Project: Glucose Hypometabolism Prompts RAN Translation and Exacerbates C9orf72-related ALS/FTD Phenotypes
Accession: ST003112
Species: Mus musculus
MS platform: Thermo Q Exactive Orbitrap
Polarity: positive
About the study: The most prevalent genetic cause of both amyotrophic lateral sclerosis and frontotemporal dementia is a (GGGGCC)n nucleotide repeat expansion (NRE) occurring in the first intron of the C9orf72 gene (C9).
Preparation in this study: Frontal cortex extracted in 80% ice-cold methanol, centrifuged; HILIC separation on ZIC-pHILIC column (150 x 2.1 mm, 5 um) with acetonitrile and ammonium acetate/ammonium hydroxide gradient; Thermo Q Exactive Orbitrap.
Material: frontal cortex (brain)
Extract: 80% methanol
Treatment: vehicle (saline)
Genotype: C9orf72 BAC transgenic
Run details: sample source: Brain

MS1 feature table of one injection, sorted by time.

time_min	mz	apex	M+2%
8.20	423.091	2.6e4	-
8.20	369.088	2.6e4	-
8.20	175.118	2.3e4	-
8.20	162.054	2.0e4	-
8.22	241.078	2.5e5	-
8.22	140.001	1.6e5	-
8.24	182.084	1.3e5	-
8.24	109.076	5.3e4	-
8.24	226.072	2.6e4	-
8.24	163.125	2.3e4	-
8.26	104.100	1.5e5	-
8.26	292.101	3.3e4	-
8.26	263.060	2.7e4	-
8.28	104.099	1.2e5	-
8.28	207.077	6.9e4	-
8.28	161.091	3.7e4	-
8.28	164.037	3.3e4	-
8.28	180.978	2.4e4	-
8.30	688.153	2.0e5	-
8.30	332.076	5.1e4	-
8.30	310.094	4.6e4	-
8.30	274.091	4.3e4	-
8.30	97.039	3.5e4	-
8.30	119.060	3.3e4	-
8.30	107.114	3.2e4	-
8.30	150.091	2.4e4	-
8.30	392.286	2.4e4	-
8.32	324.127	7.3e4	-
8.32	175.107	6.5e4	-
8.34	359.102	8.3e4	-
8.34	347.154	5.1e4	-
8.34	346.109	5.1e4	-
8.34	710.133	3.6e4	-
8.34	212.977	3.0e4	-
8.34	228.083	3.0e4	-
8.34	275.047	1.8e4	-
8.36	190.143	2.4e5	-
8.36	197.004	1.1e5	-
8.36	369.136	5.4e4	-
8.36	216.048	4.6e4	-
8.36	263.051	2.8e4	-
8.36	238.030	2.2e4	-
8.38	147.117	2.3e5	-
8.38	200.022	1.9e5	-
8.38	175.022	1.2e5	-
8.38	174.013	9.6e4	-
8.38	215.063	7.0e4	-
8.38	250.050	6.4e4	-
8.38	371.149	6.1e4	-
8.38	269.043	6.0e4	-
8.38	325.037	5.1e4	-
8.38	184.045	5.0e4	-
8.38	215.039	4.9e4	-
8.38	291.025	4.8e4	-
8.38	248.081	4.5e4	-
8.38	104.088	3.8e4	-
8.38	294.092	3.5e4	-
8.38	310.069	3.3e4	-
8.38	253.066	3.2e4	-
8.38	218.986	2.9e4	-
8.40	143.081	3.5e5	-
8.40	235.080	3.3e4	-
8.40	207.080	3.2e4	-
8.40	104.130	2.9e4	-
8.40	348.027	2.5e4	-
8.42	141.065	2.0e5	-
8.42	106.045	6.4e4	-
8.42	191.102	4.8e4	-
8.42	104.123	4.4e4	-
8.42	393.295	4.1e4	-
8.42	84.057	3.6e4	-
8.42	211.104	3.4e4	-
8.42	104.066	2.0e4	-
8.44	247.078	4.0e5	-
8.44	310.175	1.6e5	-
8.44	182.031	1.5e5	-
8.44	189.123	1.5e5	-
8.44	227.113	9.7e4	-
8.44	684.200	3.1e4	-
8.46	175.107	3.7e5	-
8.46	369.211	6.9e4	-
8.46	322.909	6.4e4	-
8.46	146.018	5.7e4	-
8.46	179.063	5.4e4	-
8.46	610.181	4.8e4	-
8.48	146.081	2.7e5	-
8.48	128.070	1.0e5	-
8.48	248.169	8.2e4	-
8.48	156.138	4.5e4	-
8.48	145.096	1.9e4	-
8.50	184.094	1.1e5	-
8.50	161.130	8.6e4	-
8.50	103.039	8.0e4	-
8.50	171.076	6.3e4	-
8.50	152.081	4.9e4	-
8.50	139.122	1.9e4	-
8.52	211.068	3.2e5	-
8.52	304.007	2.6e4	-
8.54	212.127	1.5e5	-
8.54	74.060	1.4e5	-
8.57	189.086	3.5e5	-
8.57	136.021	2.5e4	-
8.61	243.182	3.8e5	-
8.61	245.180	9.9e4	-
8.61	172.060	2.6e4	-
8.67	208.074	8.2e4	-
8.67	107.966	6.6e4	-
8.67	536.163	6.1e4	-
8.67	185.021	6.1e4	-
8.67	280.048	5.8e4	-
8.67	537.163	4.2e4	-
8.69	124.075	1.2e5	-
8.69	180.044	8.3e4	-
8.69	108.068	5.2e4	-
8.69	304.007	4.8e4	-
8.69	327.079	4.0e4	-
8.71	217.154	1.4e5	-
8.71	102.055	8.3e4	-
8.71	305.097	4.7e4	-
8.73	147.043	1.1e5	-
8.73	144.101	1.1e5	-
8.73	223.107	9.6e4	-
8.73	119.049	9.1e4	-
8.73	162.103	5.6e4	-
8.73	144.047	5.5e4	-
8.73	164.070	5.3e4	-
8.75	226.044	2.2e5	-
8.75	123.044	1.7e5	-
8.75	122.071	7.3e4	-
8.75	118.065	6.4e4	-
8.75	104.075	4.0e4	-
8.75	261.143	4.0e4	-
8.75	368.055	3.0e4	-
8.77	199.038	9.7e4	-
8.77	242.052	4.9e4	-
8.77	343.056	4.7e4	-
8.77	308.047	4.6e4	-
8.77	329.004	4.6e4	-
8.77	226.090	3.9e4	-
8.77	321.074	3.0e4	-
8.77	137.107	2.9e4	-
8.77	111.091	2.8e4	-
8.77	229.079	2.7e4	-
8.77	286.052	2.5e4	-
8.77	183.077	2.1e4	-
8.79	146.165	1.9e5	-
8.79	145.133	6.3e4	-
8.79	389.344	5.7e4	-
8.79	183.073	5.1e4	-
8.79	122.084	3.3e4	-
8.79	242.018	3.2e4	-
8.79	182.025	2.9e4	-
8.79	167.012	2.3e4	-
8.79	758.217	2.1e4	-
8.81	116.107	2.2e5	-
8.81	100.112	1.5e5	-
8.81	244.093	9.2e4	-
8.81	302.030	3.2e4	-
8.81	227.069	3.0e4	-
8.81	257.123	3.0e4	-
8.81	126.074	2.7e4	-
8.81	134.060	2.6e4	-
8.81	97.039	2.4e4	-
8.84	144.065	2.1e5	-
8.84	143.081	8.0e4	-
8.84	123.091	4.7e4	-
8.84	129.102	4.3e4	-
8.84	120.102	3.8e4	-
8.84	156.101	3.7e4	-
8.84	112.039	3.6e4	-
8.84	186.995	3.5e4	-
8.84	150.112	3.4e4	-
8.84	201.086	3.3e4	-
8.84	158.164	3.0e4	-
8.84	246.144	2.2e4	-
8.84	163.125	2.2e4	-
8.86	206.027	6.8e4	-
8.86	357.212	6.3e4	-
8.86	97.076	4.9e4	-
8.86	146.018	4.3e4	-
8.86	153.102	2.8e4	-
8.86	153.065	2.8e4	-
8.86	130.122	2.7e4	-
8.86	217.104	2.6e4	-
8.86	333.167	2.5e4	-
8.86	229.117	2.1e4	-
8.86	176.139	2.0e4	-
8.86	142.049	1.9e4	-
8.86	196.003	1.9e4	-
8.88	134.117	2.5e5	-
8.88	134.081	1.4e5	-
8.88	195.122	1.1e5	-
8.88	204.122	6.4e4	-
8.88	207.077	6.0e4	-
8.88	184.045	5.1e4	-
8.88	393.296	3.9e4	-
8.88	224.087	3.1e4	-
8.88	124.024	2.7e4	-
8.88	123.078	2.5e4	-
8.88	260.043	2.2e4	-
